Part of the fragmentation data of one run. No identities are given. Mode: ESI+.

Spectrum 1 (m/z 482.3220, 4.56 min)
> 104.1079 / 99
> 125.1019 / 25
> 173.0758 / 21
> 177.0589 / 31
> 184.0666 / 35
> 184.0769 / 84
> 217.1434 / 15
> 226.9371 / 16
> 227.1382 / 19
> 241.0731 / 15
> 242.0284 / 17
> 263.0876 / 43
> 293.0759 / 21
> 327.1658 / 43
> 335.1849 / 16
> 353.2137 / 14
> 357.0607 / 100
> 358.0614 / 50
> 412.1237 / 49
> 429.0901 / 21
> 434.1873 / 16
> 439.1744 / 31
> 444.1266 / 21
> 451.2458 / 17
> 465.2159 / 40
> 466.2444 / 23
> 467.2402 / 32

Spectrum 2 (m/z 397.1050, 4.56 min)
> 84.9574 / 6
> 117.0347 / 8
> 119.0506 / 20
> 125.0970 / 5
> 145.0286 / 67
> 146.0354 / 8
> 147.0453 / 100
> 148.0483 / 19
> 171.1036 / 6
> 177.0551 / 79
> 178.0511 / 6
> 178.0623 / 6
> 215.0033 / 6
> 245.1375 / 6
> 259.0504 / 7
> 315.1825 / 8
> 317.1775 / 5
> 324.2196 / 6
> 337.1718 / 7
> 339.0857 / 8
> 351.1742 / 7
> 353.1878 / 13
> 356.0962 / 13
> 357.0986 / 25
> 359.0970 / 12
> 379.1634 / 12
> 380.1767 / 6
> 383.1696 / 11

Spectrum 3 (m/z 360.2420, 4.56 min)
> 136.0642 / 29
> 203.0454 / 26
> 208.0399 / 28
> 227.0555 / 49
> 233.1436 / 29
> 275.0694 / 55
> 275.0837 / 25
> 277.0873 / 78
> 278.0910 / 47
> 285.0473 / 33
> 289.0802 / 28
> 289.1740 / 38
> 298.2332 / 41
> 300.2522 / 100
> 301.2504 / 38
> 303.1156 / 31
> 304.1355 / 29
> 317.1617 / 27
> 318.1750 / 27
> 319.1242 / 32
> 319.1439 / 38
> 322.2097 / 27
> 329.1200 / 28
> 342.2689 / 63
> 343.2245 / 29
> 343.2738 / 46
> 345.1670 / 30
> 345.2000 / 43

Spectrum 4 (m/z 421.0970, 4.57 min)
> 117.0322 / 8
> 145.0283 / 57
> 145.0993 / 7
> 146.0340 / 7
> 177.0550 / 100
> 178.0566 / 11
> 267.0706 / 11
> 297.0034 / 6
> 298.2017 / 15
> 319.1599 / 6
> 333.1392 / 6
> 333.1691 / 13
> 347.1321 / 9
> 365.1440 / 6
> 368.2575 / 21
> 379.1576 / 7
> 379.1765 / 9
> 380.1815 / 7
> 381.1448 / 7
> 382.1338 / 6
> 382.1602 / 7
> 383.1519 / 40
> 384.1471 / 6
> 385.2827 / 24
> 386.2812 / 12
> 403.2376 / 6
> 403.2952 / 60
> 404.2953 / 11

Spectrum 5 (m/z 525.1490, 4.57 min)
> 151.1792 / 12
> 175.0740 / 8
> 187.1214 / 15
> 203.8664 / 10
> 284.0694 / 38
> 312.0559 / 21
> 330.0746 / 12
> 331.0806 / 95
> 331.1473 / 10
> 363.2462 / 100
> 364.2530 / 20
> 365.2605 / 16
> 365.3172 / 12
> 367.1638 / 9
> 407.1969 / 9
> 409.9372 / 12
> 454.0939 / 11
> 463.2906 / 8
> 463.3240 / 12
> 465.3240 / 28
> 466.2043 / 10
> 468.0413 / 10
> 507.2834 / 27
> 507.3044 / 11
> 508.2890 / 11
> 509.3080 / 30
> 512.1462 / 9
> 518.1979 / 9

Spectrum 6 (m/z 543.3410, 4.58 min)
> 145.0287 / 40
> 147.0457 / 57
> 171.1027 / 50
> 177.0545 / 48
> 180.0217 / 25
> 184.1730 / 33
> 222.0668 / 26
> 227.1297 / 88
> 244.2137 / 41
> 251.0903 / 29
> 257.0667 / 50
> 311.2374 / 41
> 315.1313 / 44
> 324.0930 / 27
> 325.0846 / 46
> 361.0677 / 33
> 369.1911 / 32
> 402.2433 / 32
> 409.2917 / 38
> 425.0364 / 100
> 426.0409 / 41
> 426.9868 / 47
> 480.2834 / 26
> 482.0730 / 25
> 483.1232 / 38
> 483.3214 / 44
> 526.1392 / 40
> 528.3230 / 35

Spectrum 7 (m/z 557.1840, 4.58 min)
> 119.0500 / 12
> 145.0291 / 24
> 177.0545 / 100
> 182.1147 / 19
> 190.0992 / 10
> 251.1023 / 13
> 307.0760 / 40
> 308.0745 / 13
> 335.1769 / 19
> 349.1841 / 24
> 362.1189 / 13
> 377.1735 / 20
> 383.1345 / 10
> 397.1578 / 11
> 397.2119 / 23
> 409.2572 / 14
> 415.2006 / 15
> 415.2159 / 38
> 416.2218 / 13
> 426.2635 / 11
> 445.1773 / 11
> 469.2866 / 14
> 491.3786 / 12
> 499.2538 / 10
> 515.1225 / 11
> 539.3317 / 23
> 540.2467 / 12
> 540.3198 / 12

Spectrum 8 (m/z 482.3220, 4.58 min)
> 104.1045 / 51
> 109.1037 / 69
> 116.1075 / 82
> 219.0964 / 41
> 291.1747 / 50
> 324.9827 / 44
> 332.0823 / 76
> 337.1032 / 66
> 348.2561 / 54
> 358.0628 / 43
> 401.2274 / 58
> 405.2189 / 67
> 421.2834 / 43
> 422.2121 / 61
> 435.1141 / 50
> 444.0435 / 43
> 450.2464 / 47
> 453.3407 / 57
> 465.1737 / 41
> 466.2727 / 76
> 467.2314 / 44
> 482.3224 / 100

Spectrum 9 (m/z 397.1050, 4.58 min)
> 96.0456 / 12
> 107.0857 / 10
> 117.0303 / 9
> 117.0397 / 10
> 125.9769 / 10
> 138.9824 / 10
> 145.0276 / 41
> 147.0438 / 85
> 147.0549 / 18
> 177.0535 / 100
> 178.0540 / 9
> 206.1189 / 10
> 213.0375 / 9
> 225.0242 / 10
> 226.0219 / 16
> 227.0372 / 40
> 258.1722 / 10
> 311.1590 / 9
> 313.0769 / 12
> 315.1768 / 12
> 347.1725 / 13
> 351.1763 / 9
> 365.1928 / 41
> 378.0916 / 8
> 379.1171 / 10
> 379.2143 / 14
> 380.1602 / 9
> 381.1233 / 10

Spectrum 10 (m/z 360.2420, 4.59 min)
> 105.0323 / 34
> 119.0556 / 33
> 149.1282 / 60
> 207.1970 / 69
> 217.1318 / 27
> 222.0794 / 40
> 245.0809 / 35
> 263.0320 / 31
> 271.1654 / 83
> 275.0687 / 29
> 275.0839 / 28
> 277.0919 / 92
> 278.0976 / 44
> 278.2410 / 41
> 281.0724 / 38
> 289.1790 / 35
> 296.2704 / 33
> 303.1527 / 34
> 307.0869 / 45
> 314.2672 / 100
> 319.0612 / 41
> 319.1227 / 30
> 321.0815 / 28
> 321.1141 / 58
> 327.1979 / 34
> 342.2600 / 56
> 345.2004 / 38
> 360.2431 / 45

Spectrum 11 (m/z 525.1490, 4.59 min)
> 177.0535 / 36
> 204.1471 / 17
> 228.0911 / 34
> 229.1499 / 35
> 236.0889 / 34
> 246.1126 / 27
> 324.0011 / 18
> 329.0613 / 23
> 331.0778 / 91
> 331.0952 / 23
> 335.1813 / 17
> 363.2572 / 37
> 364.3894 / 24
> 365.2697 / 50
> 415.1781 / 19
> 431.1404 / 22
> 463.3101 / 26
> 465.3168 / 100
> 466.3204 / 26
> 481.4504 / 20
> 486.2064 / 18
> 507.2945 / 27
> 508.1154 / 19
> 509.3107 / 24
> 509.4136 / 17
> 510.2374 / 20
> 510.3053 / 21
> 525.1553 / 41

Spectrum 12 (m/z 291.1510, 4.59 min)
> 105.0753 / 15
> 107.0556 / 17
> 109.0627 / 16
> 121.0645 / 22
> 131.0881 / 32
> 135.0806 / 18
> 145.1062 / 23
> 161.0966 / 18
> 171.1147 / 23
> 186.0485 / 14
> 197.1307 / 17
> 202.1146 / 37
> 209.0219 / 26
> 211.0550 / 14
> 211.0661 / 21
> 221.0542 / 22
> 229.1681 / 16
> 231.0659 / 14
> 231.2168 / 25
> 245.1942 / 45
> 247.0226 / 16
> 249.0641 / 15
> 251.0802 / 32
> 253.1040 / 23
> 257.1914 / 16
> 262.0504 / 37
> 273.1839 / 100
> 275.2112 / 15

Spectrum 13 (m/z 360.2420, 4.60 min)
> 119.0812 / 36
> 247.0799 / 26
> 247.1119 / 25
> 254.2543 / 29
> 259.1107 / 32
> 279.0711 / 31
> 279.2162 / 25
> 289.1834 / 63
> 297.2201 / 37
> 301.0753 / 37
> 301.1133 / 21
> 302.0891 / 31
> 317.1258 / 22
> 319.1363 / 23
> 322.1007 / 21
> 322.1221 / 33
> 322.1464 / 23
> 322.2325 / 34
> 323.0924 / 36
> 323.1197 / 36
> 323.1599 / 100
> 323.1874 / 42
> 342.1486 / 27
> 342.1747 / 22
> 344.2504 / 27
> 345.2087 / 30

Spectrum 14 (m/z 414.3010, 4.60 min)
> 72.0829 / 60
> 80.9758 / 27
> 157.0978 / 47
> 164.0862 / 28
> 216.0930 / 50
> 227.1220 / 44
> 253.1908 / 41
> 270.1369 / 31
> 271.2077 / 100
> 272.0875 / 33
> 315.1242 / 35
> 327.1680 / 34
> 327.1857 / 46
> 331.1468 / 29
> 333.1432 / 53
> 345.1769 / 43
> 353.0984 / 31
> 355.1220 / 33
> 367.1736 / 27
> 368.3143 / 41
> 376.1288 / 42
> 381.0908 / 31
> 395.2711 / 28
> 396.2946 / 26
> 396.3109 / 29
> 398.1588 / 26
> 398.2109 / 33
> 400.2459 / 43

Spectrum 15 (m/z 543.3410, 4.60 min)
> 147.0468 / 48
> 177.0561 / 100
> 191.0672 / 74
> 198.1186 / 55
> 212.1005 / 68
> 299.0600 / 40
> 307.0864 / 34
> 327.1767 / 35
> 332.0845 / 42
> 347.2140 / 36
> 362.1345 / 69
> 376.0820 / 45
> 389.1699 / 52
> 405.7798 / 36
> 410.2543 / 36
> 422.9088 / 43
> 425.0317 / 80
> 426.0295 / 34
> 453.1557 / 35
> 461.0159 / 54
> 484.2628 / 38
> 501.1136 / 38
> 507.0932 / 47
> 514.1181 / 37
> 525.3807 / 41
> 526.4623 / 56
> 527.3292 / 38
> 543.3485 / 86

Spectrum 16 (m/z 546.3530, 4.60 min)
> 107.0872 / 30
> 133.0983 / 44
> 147.0449 / 45
> 212.1022 / 30
> 243.1306 / 30
> 247.9956 / 50
> 269.0857 / 33
> 279.2305 / 55
> 293.1945 / 27
> 313.1021 / 37
> 325.1413 / 30
> 336.1461 / 35
> 345.1656 / 34
> 347.2281 / 28
> 364.1783 / 100
> 377.1066 / 34
> 377.2411 / 36
> 380.2180 / 30
> 411.0955 / 33
> 434.0328 / 42
> 453.1295 / 43
> 467.1333 / 31
> 469.3340 / 45
> 530.4281 / 29

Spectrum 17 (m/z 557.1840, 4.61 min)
> 81.0338 / 7
> 99.0406 / 4
> 117.0370 / 4
> 121.0665 / 6
> 145.0286 / 66
> 146.0348 / 7
> 146.1101 / 6
> 149.0617 / 6
> 169.0524 / 19
> 177.0568 / 100
> 178.0561 / 26
> 179.0629 / 5
> 184.0778 / 4
> 184.1694 / 4
> 235.1325 / 6
> 257.0810 / 5
> 291.1866 / 4
> 323.0890 / 4
> 338.0823 / 6
> 347.1584 / 6
> 355.1250 / 6
> 363.0950 / 8
> 397.3128 / 5
> 481.2163 / 10
> 515.2582 / 5
> 539.2963 / 5
> 539.3303 / 6
> 539.4537 / 4

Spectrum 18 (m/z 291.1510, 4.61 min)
> 109.0673 / 79
> 131.0876 / 24
> 133.1032 / 29
> 136.0799 / 36
> 147.1189 / 28
> 159.1202 / 49
> 163.1138 / 27
> 177.1217 / 48
> 186.1389 / 26
> 203.1468 / 23
> 211.0607 / 24
> 219.1589 / 27
> 229.2101 / 33
> 235.0709 / 26
> 245.1862 / 27
> 249.0663 / 36
> 252.0665 / 24
> 262.0594 / 36
> 264.0923 / 25
> 265.2003 / 34
> 273.1831 / 59
> 274.1878 / 34
> 275.1481 / 44
> 275.1665 / 34
> 275.1997 / 100
> 276.2048 / 55
> 277.2192 / 35
> 291.1532 / 97

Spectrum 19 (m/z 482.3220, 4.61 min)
> 83.0519 / 31
> 104.1125 / 25
> 116.1073 / 41
> 145.0914 / 26
> 149.0614 / 33
> 184.0701 / 33
> 227.1277 / 27
> 243.0334 / 30
> 244.0504 / 33
> 274.0754 / 25
> 284.0645 / 23
> 304.2435 / 47
> 305.0578 / 24
> 315.0565 / 26
> 316.0724 / 24
> 339.0842 / 24
> 353.2086 / 29
> 392.1031 / 23
> 395.0766 / 27
> 396.3058 / 25
> 398.1393 / 25
> 408.1204 / 46
> 412.1261 / 100
> 419.0760 / 23
> 443.0059 / 35
> 465.2315 / 33
> 467.1862 / 31
> 482.3218 / 40

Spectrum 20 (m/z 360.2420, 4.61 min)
> 173.0968 / 36
> 215.0945 / 33
> 225.1119 / 47
> 230.1586 / 46
> 232.9903 / 34
> 261.1773 / 41
> 271.1728 / 74
> 273.1364 / 33
> 277.0841 / 38
> 279.1141 / 46
> 280.0992 / 32
> 282.1934 / 32
> 283.2656 / 32
> 287.1982 / 53
> 289.1837 / 75
> 298.2641 / 41
> 313.2163 / 100
> 314.2455 / 29
> 319.1255 / 34
> 321.1029 / 41
> 321.1237 / 54
> 322.1220 / 97
> 323.1351 / 56
> 325.2091 / 35
> 333.1500 / 33
> 333.1645 / 50
> 341.2124 / 37
> 343.2284 / 49

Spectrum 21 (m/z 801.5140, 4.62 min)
> 70.0668 / 12
> 136.0771 / 12
> 167.0818 / 7
> 184.1076 / 9
> 205.0653 / 7
> 212.1036 / 100
> 213.1032 / 12
> 261.0915 / 8
> 278.1164 / 9
> 330.1459 / 11
> 347.1711 / 14
> 375.1653 / 100
> 376.1689 / 19
> 377.1469 / 10
> 401.1816 / 18
> 418.2095 / 26
> 419.2093 / 7
> 429.1780 / 20
> 446.2030 / 71
> 447.2054 / 20
> 534.2446 / 33
> 535.2460 / 9
> 547.2534 / 13
> 579.2030 / 7
> 579.2352 / 5
> 596.2214 / 58
> 597.2283 / 20
> 598.2341 / 7

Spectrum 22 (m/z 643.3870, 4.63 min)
> 84.0815 / 5
> 99.0449 / 2
> 102.0903 / 5
> 115.0403 / 3
> 123.1162 / 6
> 123.1240 / 2
> 159.0661 / 22
> 160.0674 / 2
> 176.0925 / 2
> 216.1240 / 100
> 217.1263 / 10
> 242.1379 / 5
> 260.1118 / 12
> 261.1200 / 1
> 298.2010 / 1
> 382.2200 / 10
> 383.2345 / 1
> 389.1660 / 1
> 389.1890 / 2
> 429.2228 / 52
> 430.2208 / 6
> 430.2417 / 2
> 431.2215 / 3
> 455.2374 / 2
> 474.2434 / 3
> 511.3013 / 1
> 596.3439 / 3
> 597.3496 / 2

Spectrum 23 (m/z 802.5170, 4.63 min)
> 70.0629 / 14
> 167.0811 / 15
> 212.1019 / 95
> 213.1060 / 12
> 330.1483 / 12
> 343.1508 / 10
> 347.1698 / 13
> 350.1601 / 10
> 358.1362 / 9
> 375.1653 / 100
> 376.1709 / 29
> 377.1446 / 16
> 401.1891 / 28
> 418.1921 / 10
> 418.2093 / 17
> 419.2085 / 9
> 429.1756 / 14
> 446.1988 / 76
> 447.2072 / 16
> 483.1088 / 8
> 534.2491 / 31
> 535.2423 / 15
> 547.2624 / 11
> 579.2193 / 12
> 596.1915 / 8
> 596.2281 / 71
> 597.2308 / 31
> 598.2260 / 15

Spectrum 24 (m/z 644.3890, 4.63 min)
> 81.0698 / 2
> 84.0836 / 5
> 99.0460 / 4
> 102.0917 / 5
> 115.0364 / 5
> 123.1172 / 7
> 151.0382 / 2
> 159.0643 / 31
> 160.0681 / 4
> 216.1225 / 100
> 217.1268 / 15
> 241.1686 / 2
> 242.1432 / 6
> 260.1129 / 9
> 298.2111 / 3
> 312.1666 / 2
> 335.1912 / 2
> 351.1835 / 3
> 352.1802 / 2
> 382.0394 / 2
> 382.2170 / 4
> 407.4395 / 2
> 429.2254 / 27
> 430.2239 / 12
> 455.2221 / 2
> 562.3504 / 2
> 596.3279 / 4
> 598.1107 / 2

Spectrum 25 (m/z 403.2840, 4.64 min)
> 95.0877 / 40
> 109.1014 / 29
> 121.1035 / 38
> 133.1022 / 42
> 145.1027 / 50
> 147.1171 / 28
> 182.9241 / 28
> 239.0686 / 32
> 243.2051 / 39
> 261.2091 / 33
> 261.2218 / 100
> 279.2330 / 93
> 304.2703 / 53
> 311.2578 / 42
> 348.1382 / 55
> 351.1297 / 28
> 354.2703 / 36
> 361.1056 / 49
> 361.1641 / 29
> 363.1383 / 33
> 363.1714 / 66
> 364.1341 / 38
> 365.1341 / 86
> 365.1546 / 92
> 365.1849 / 35
> 370.1744 / 79
> 384.3105 / 94
> 389.1797 / 30

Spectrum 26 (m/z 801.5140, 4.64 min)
> 162.0182 / 12
> 212.1033 / 85
> 278.1109 / 13
> 279.1521 / 13
> 330.1505 / 15
> 347.1690 / 22
> 349.1524 / 19
> 368.1595 / 14
> 375.1669 / 100
> 377.1491 / 12
> 383.1487 / 23
> 399.2566 / 15
> 400.1940 / 29
> 401.1892 / 32
> 415.1393 / 16
> 418.2092 / 33
> 418.2289 / 14
> 431.1490 / 15
> 446.1965 / 73
> 475.2271 / 18
> 534.2318 / 13
> 534.2564 / 14
> 562.2021 / 16
> 579.2274 / 18
> 596.2241 / 63
> 608.3742 / 16
> 637.2283 / 14
> 756.3671 / 14

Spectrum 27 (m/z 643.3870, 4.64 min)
> 84.0791 / 9
> 99.0469 / 4
> 102.0906 / 6
> 115.0379 / 8
> 123.1195 / 6
> 159.0658 / 26
> 160.0667 / 4
> 162.1274 / 4
> 176.0977 / 4
> 216.1227 / 100
> 217.1261 / 10
> 260.1156 / 4
> 274.1231 / 3
> 274.1426 / 3
> 298.2015 / 2
> 329.1066 / 3
> 339.1853 / 2
> 383.2290 / 2
> 424.1221 / 6
> 429.2212 / 28
> 430.2336 / 2
> 434.2173 / 3
> 454.1326 / 2
> 457.4644 / 3
> 474.2318 / 2
> 511.3120 / 7
> 599.2393 / 2
> 634.4528 / 3

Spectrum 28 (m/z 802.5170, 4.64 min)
> 73.0434 / 52
> 81.0695 / 39
> 198.0321 / 32
> 212.1030 / 87
> 337.1959 / 48
> 338.1746 / 39
> 375.1601 / 72
> 376.1662 / 35
> 383.1537 / 70
> 384.1703 / 37
> 385.1417 / 37
> 401.1946 / 83
> 401.2178 / 42
> 418.2094 / 37
> 419.1897 / 42
> 426.0289 / 48
> 446.2130 / 47
> 449.2278 / 34
> 477.2462 / 35
> 483.2397 / 100
> 534.2267 / 44
> 535.2396 / 44
> 539.4832 / 52
> 564.1856 / 37
> 579.2229 / 38
> 596.2205 / 38
> 597.2238 / 54
> 598.2473 / 41

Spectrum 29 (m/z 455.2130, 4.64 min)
> 193.1600 / 53
> 210.1040 / 64
> 218.0793 / 58
> 218.1491 / 60
> 257.0533 / 100
> 263.2032 / 81
> 339.0597 / 78
> 359.0015 / 47
> 363.1319 / 76
> 367.1889 / 48
> 371.9845 / 48
> 383.1673 / 64
> 384.1706 / 62
> 385.2843 / 76
> 386.0157 / 51
> 396.1154 / 60
> 399.0683 / 70
> 409.2828 / 77
> 413.1739 / 59
> 415.1100 / 53
> 415.1515 / 58
> 415.2072 / 72
> 423.1966 / 67
> 424.1301 / 90
> 436.1519 / 76
> 436.3836 / 66
> 438.2060 / 58
> 439.2557 / 98

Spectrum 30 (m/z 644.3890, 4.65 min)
> 90.0701 / 12
> 99.0419 / 8
> 115.0410 / 19
> 117.0379 / 9
> 123.1186 / 9
> 159.0644 / 25
> 163.1505 / 12
> 167.0688 / 9
> 216.1236 / 100
> 217.1275 / 30
> 251.0858 / 19
> 257.0692 / 11
> 260.1146 / 9
> 273.0703 / 34
> 299.0677 / 8
> 304.1485 / 9
> 304.2343 / 19
> 314.1150 / 24
> 383.2129 / 38
> 429.2150 / 17
> 465.3461 / 31
> 559.1523 / 14
> 562.1400 / 9
> 583.2996 / 19
> 596.3265 / 12
> 606.2097 / 15
> 629.3359 / 9
> 631.2390 / 12

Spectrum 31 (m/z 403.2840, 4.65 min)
> 95.0901 / 14
> 105.0789 / 22
> 121.1019 / 11
> 137.1346 / 12
> 206.0782 / 17
> 249.0778 / 14
> 255.0584 / 12
> 256.2662 / 14
> 279.0771 / 12
> 279.2332 / 18
> 288.9783 / 20
> 343.0908 / 12
> 345.1677 / 14
> 347.1278 / 22
> 350.2746 / 14
> 353.2725 / 11
> 361.1532 / 16
> 363.1288 / 22
> 363.1660 / 15
> 365.1419 / 89
> 365.1978 / 18
> 369.2596 / 11
> 384.3083 / 100
> 385.3097 / 29
> 386.2786 / 20
> 388.1856 / 16

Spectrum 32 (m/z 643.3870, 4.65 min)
> 99.0439 / 14
> 119.0881 / 16
> 123.1202 / 14
> 159.0712 / 21
> 160.0716 / 11
> 178.0462 / 12
> 201.0615 / 13
> 216.1241 / 100
> 217.1222 / 14
> 238.0320 / 11
> 251.0854 / 13
> 260.1107 / 26
> 353.1040 / 16
> 368.1028 / 14
> 389.4681 / 13
> 395.1247 / 11
> 429.2260 / 35
> 430.2173 / 11
> 444.0835 / 19
> 480.3235 / 16
> 493.0846 / 20
> 513.2155 / 11
> 564.9996 / 31
> 583.2386 / 12
> 615.1983 / 13
> 624.3457 / 26
> 627.3570 / 10
> 643.3864 / 19

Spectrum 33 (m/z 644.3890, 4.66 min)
> 98.9531 / 32
> 216.1234 / 100
> 218.1323 / 24
> 227.1221 / 24
> 257.0525 / 34
> 286.0596 / 26
> 293.2097 / 25
> 303.2666 / 42
> 329.0714 / 33
> 339.9590 / 26
> 397.1637 / 42
> 399.1159 / 40
> 417.8319 / 25
> 426.0519 / 33
> 426.0955 / 36
> 426.3463 / 29
> 427.0665 / 26
> 470.1293 / 23
> 490.2152 / 24
> 569.1427 / 24
> 575.6129 / 25
> 584.1264 / 24
> 595.5050 / 22
> 610.5119 / 25
> 626.2030 / 22
> 626.4702 / 59
> 627.2820 / 24
> 627.3506 / 26

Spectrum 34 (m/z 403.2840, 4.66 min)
> 152.1093 / 14
> 295.1503 / 73
> 296.1500 / 17
> 300.2888 / 100
> 303.1550 / 34
> 344.3132 / 49
> 345.1205 / 16
> 347.1360 / 37
> 361.1476 / 23
> 361.1649 / 42
> 362.1159 / 26
> 362.1756 / 19
> 363.1251 / 28
> 363.1816 / 25
> 364.1388 / 27
> 364.1839 / 14
> 365.1471 / 49
> 365.1931 / 43
> 368.2641 / 28
> 369.1026 / 21
> 384.3101 / 29
> 385.3091 / 20
> 387.2236 / 20
> 388.2118 / 14

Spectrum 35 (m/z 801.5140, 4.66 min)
> 119.0476 / 32
> 142.9898 / 19
> 177.0568 / 27
> 182.0521 / 67
> 185.0087 / 33
> 185.1085 / 33
> 191.0704 / 16
> 213.0844 / 26
> 331.1596 / 19
> 361.0935 / 27
> 375.1533 / 21
> 376.1695 / 23
> 382.1373 / 17
> 464.0771 / 18
> 492.0600 / 21
> 494.0774 / 26
> 501.5997 / 19
> 533.2405 / 24
> 535.2982 / 23
> 548.2354 / 100
> 548.2542 / 32
> 553.2654 / 17
> 593.5215 / 18
> 597.2237 / 28
> 631.0268 / 20
> 642.2103 / 17
> 672.1196 / 21
> 674.1716 / 18

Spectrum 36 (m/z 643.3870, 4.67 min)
> 141.0620 / 40
> 159.0693 / 37
> 170.1568 / 32
> 184.9821 / 81
> 198.1502 / 49
> 216.1233 / 74
> 273.0785 / 43
> 281.0761 / 32
> 304.0908 / 37
> 305.1396 / 64
> 310.9183 / 45
> 365.1458 / 56
> 367.2316 / 41
> 381.1219 / 50
> 395.1164 / 100
> 408.1559 / 50
> 421.0675 / 52
> 443.2167 / 33
> 466.0386 / 37
> 466.1606 / 32
> 510.0729 / 71
> 524.4469 / 46
> 534.0573 / 36
> 551.1420 / 35
> 581.3326 / 35
> 600.1962 / 32
> 619.2720 / 36
> 624.5226 / 33

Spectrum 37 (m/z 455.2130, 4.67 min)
> 81.0724 / 37
> 107.0778 / 31
> 133.1007 / 31
> 160.9972 / 33
> 171.0974 / 53
> 175.1195 / 32
> 187.9846 / 55
> 237.1389 / 32
> 249.0829 / 36
> 253.0542 / 38
> 268.0692 / 37
> 274.0691 / 37
> 305.2766 / 50
> 326.1309 / 31
> 352.1085 / 40
> 370.1985 / 35
> 373.2221 / 48
> 397.1123 / 40
> 413.1185 / 50
> 413.1596 / 75
> 414.2391 / 39
> 415.2338 / 100
> 437.2420 / 35
> 439.2625 / 76
> 439.2862 / 93

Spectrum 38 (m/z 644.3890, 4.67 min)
> 134.0653 / 18
> 178.0860 / 15
> 227.1305 / 19
> 297.0847 / 100
> 298.2631 / 17
> 329.1404 / 18
> 337.1894 / 28
> 343.0620 / 19
> 347.1830 / 20
> 351.1534 / 28
> 363.1569 / 21
> 377.1939 / 20
> 389.1777 / 16
> 417.1931 / 24
> 421.0297 / 16
> 421.0912 / 19
> 430.1168 / 27
> 450.0759 / 16
> 457.1826 / 19
> 470.1288 / 17
> 483.2808 / 22
> 509.6932 / 16
> 546.3769 / 27
> 552.9694 / 38
> 567.3173 / 24
> 626.2620 / 35
> 628.3501 / 25
> 628.5166 / 21

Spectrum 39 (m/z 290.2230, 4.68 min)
> 88.0760 / 4
> 106.0880 / 4
> 118.0856 / 4
> 122.0821 / 6
> 131.0849 / 4
> 237.1708 / 3
> 242.2484 / 100
> 243.2486 / 13
> 247.0329 / 5
> 249.0468 / 25
> 250.0490 / 4
> 251.0441 / 8
> 251.0597 / 4
> 255.1756 / 5
> 272.2585 / 6
> 273.1736 / 4
> 273.1884 / 11
> 275.1997 / 6

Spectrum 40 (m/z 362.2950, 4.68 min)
> 146.1158 / 3
> 211.9809 / 5
> 256.2636 / 4
> 299.1598 / 3
> 300.2892 / 100
> 301.2933 / 19

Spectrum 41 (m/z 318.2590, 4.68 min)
> 147.0797 / 3
> 193.0169 / 4
> 206.0613 / 6
> 212.2357 / 100
> 213.2403 / 20
> 237.0571 / 11
> 243.1036 / 3
> 256.2642 / 68
> 257.2670 / 15
> 275.1664 / 4
> 279.0942 / 4
> 279.1629 / 7
> 300.2938 / 9
> 302.0460 / 3
> 305.2394 / 5

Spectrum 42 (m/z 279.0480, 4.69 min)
> 159.0608 / 5
> 173.0495 / 6
> 201.0466 / 100
> 202.0467 / 14
> 208.0832 / 5
> 221.0632 / 12
> 222.0682 / 15
> 223.0764 / 6
> 225.0957 / 7
> 234.1875 / 9
> 235.0707 / 7
> 236.1016 / 6
> 238.0625 / 10
> 253.0821 / 21
> 253.0997 / 5
> 262.2501 / 5
> 264.1917 / 6
> 265.0913 / 6

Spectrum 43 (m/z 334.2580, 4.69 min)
> 172.1295 / 20
> 177.9701 / 20
> 203.0300 / 29
> 204.1103 / 20
> 242.2470 / 100
> 253.0555 / 57
> 253.0920 / 28
> 255.0791 / 22
> 277.0901 / 28
> 279.2323 / 26
> 286.2752 / 46
> 287.0562 / 47
> 287.0777 / 23
> 293.0433 / 22
> 293.0785 / 20
> 293.2044 / 25
> 295.1113 / 31
> 297.0880 / 20
> 301.1666 / 38
> 302.0844 / 22
> 304.1115 / 20
> 305.0825 / 36
> 317.2221 / 43

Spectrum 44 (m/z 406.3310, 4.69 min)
> 107.0423 / 20
> 135.9689 / 17
> 144.0700 / 17
> 237.0505 / 17
> 237.0771 / 19
> 246.1491 / 18
> 252.9142 / 20
> 256.2646 / 21
> 257.0905 / 18
> 297.1715 / 17
> 300.2886 / 62
> 301.2961 / 16
> 347.1311 / 22
> 365.1443 / 52
> 365.1838 / 23
> 365.2022 / 27
> 366.1773 / 24
> 366.1946 / 19
> 367.1449 / 44
> 367.1827 / 37
> 367.2126 / 34
> 369.1933 / 24
> 371.2522 / 27
> 387.2672 / 16
> 388.3401 / 19
> 390.2330 / 23
> 391.2576 / 31
> 406.3333 / 100

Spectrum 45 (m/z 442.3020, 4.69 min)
> 107.0872 / 9
> 219.0816 / 10
> 225.1636 / 16
> 235.0894 / 15
> 249.1303 / 11
> 261.0241 / 8
> 262.2552 / 18
> 280.2626 / 100
> 281.2646 / 30
> 285.1855 / 42
> 297.1077 / 8
> 352.1823 / 12
> 353.1763 / 19
> 357.1949 / 9
> 367.2362 / 10
> 383.1547 / 12
> 385.2010 / 34
> 400.0002 / 9
> 401.1494 / 27
> 403.1565 / 19
> 403.1715 / 8
> 404.1461 / 11
> 404.1682 / 11
> 407.2495 / 9
> 409.2790 / 17
> 424.2983 / 11
> 426.2760 / 9
> 427.2762 / 14

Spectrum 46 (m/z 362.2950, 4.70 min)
> 81.0729 / 9
> 147.0808 / 7
> 160.9963 / 9
> 164.9983 / 19
> 167.0923 / 8
> 177.0886 / 8
> 193.0511 / 11
> 197.1299 / 7
> 237.1106 / 8
> 256.2665 / 22
> 261.0049 / 8
> 261.1073 / 7
> 273.1861 / 9
> 275.1834 / 9
> 291.1574 / 9
> 291.1939 / 9
> 300.2894 / 100
> 301.3012 / 8
> 319.1846 / 11
> 323.0731 / 13
> 323.1551 / 12
> 329.2076 / 8
> 333.1438 / 9
> 341.0782 / 11
> 345.1612 / 14
> 347.1802 / 27
> 347.2193 / 8
> 355.3812 / 9

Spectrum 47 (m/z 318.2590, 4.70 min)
> 107.0924 / 5
> 121.1000 / 8
> 123.1183 / 5
> 133.1017 / 6
> 136.0644 / 17
> 193.1243 / 5
> 203.0767 / 5
> 212.2381 / 100
> 213.2422 / 35
> 237.0581 / 8
> 256.2639 / 73
> 258.8541 / 7
> 261.1434 / 6
> 273.1795 / 7
> 275.1924 / 5
> 277.0980 / 16
> 279.1085 / 11
> 281.0489 / 6
> 281.0947 / 7
> 290.1017 / 6
> 300.1983 / 5
> 300.2931 / 9
> 301.2186 / 14
> 305.2487 / 14

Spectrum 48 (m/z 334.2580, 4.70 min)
> 95.9595 / 22
> 121.0984 / 21
> 135.1121 / 13
> 145.0681 / 20
> 150.9779 / 14
> 177.0547 / 16
> 177.0853 / 16
> 207.0533 / 54
> 208.0139 / 14
> 233.0235 / 14
> 242.2478 / 24
> 251.0773 / 16
> 251.0998 / 22
> 253.0545 / 100
> 253.0863 / 39
> 253.1042 / 18
> 254.0550 / 35
> 289.1463 / 17
> 293.0450 / 22
> 293.0872 / 14
> 293.1372 / 16
> 295.1119 / 14
> 295.1458 / 16
> 296.2685 / 15
> 304.0918 / 14
> 305.0858 / 55
> 316.1635 / 20
> 320.1905 / 13

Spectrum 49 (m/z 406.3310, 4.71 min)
> 149.0885 / 21
> 194.0280 / 17
> 237.0589 / 26
> 239.0696 / 46
> 240.0645 / 17
> 244.0673 / 21
> 256.2650 / 64
> 267.1747 / 19
> 305.1805 / 19
> 325.1545 / 16
> 345.1988 / 16
> 347.1736 / 40
> 349.1464 / 25
> 349.1768 / 15
> 365.1416 / 36
> 365.1838 / 74
> 365.2070 / 34
> 366.1328 / 26
> 366.1968 / 18
> 367.1292 / 23
> 367.1479 / 59
> 367.1700 / 68
> 367.1912 / 26
> 367.2119 / 31
> 368.1578 / 21
> 368.2527 / 24
> 369.1931 / 100
> 373.1013 / 18

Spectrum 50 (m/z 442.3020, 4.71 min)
> 107.0874 / 24
> 133.0979 / 24
> 155.0885 / 42
> 222.1597 / 35
> 227.1378 / 21
> 262.2445 / 36
> 264.1507 / 22
> 280.2641 / 62
> 284.0888 / 21
> 285.1922 / 59
> 320.0679 / 29
> 365.1734 / 26
> 382.1342 / 100
> 382.1548 / 65
> 383.1550 / 35
> 385.1449 / 21
> 387.2188 / 29
> 394.1999 / 27
> 400.1524 / 22
> 401.1463 / 44
> 407.2531 / 22
> 408.2380 / 22
> 411.2423 / 21
> 425.1982 / 35
> 425.2637 / 27
> 426.1120 / 28
> 426.2912 / 21
> 427.2873 / 24

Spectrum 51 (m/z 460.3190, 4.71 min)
> 91.0560 / 13
> 109.1026 / 11
> 124.9936 / 14
> 197.0968 / 10
> 262.2519 / 14
> 263.2393 / 13
> 273.0406 / 12
> 280.2635 / 100
> 281.2681 / 20
> 283.1566 / 12
> 291.1291 / 13
> 312.0965 / 10
> 318.1280 / 14
> 333.2193 / 10
> 335.0984 / 15
> 335.2255 / 30
> 340.2035 / 14
> 378.0464 / 10
> 385.1449 / 10
> 394.3047 / 22
> 401.1540 / 10
> 417.0359 / 18
> 417.1519 / 10
> 423.2344 / 12
> 423.2552 / 11
> 442.2769 / 16
> 446.2865 / 10
> 460.3243 / 25

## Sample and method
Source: Lecanicillium psalliotae
Mass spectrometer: Xevo TQ MS
Medium: oats
Strain: H35
Project: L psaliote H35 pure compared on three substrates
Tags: Hyperparasite fungi
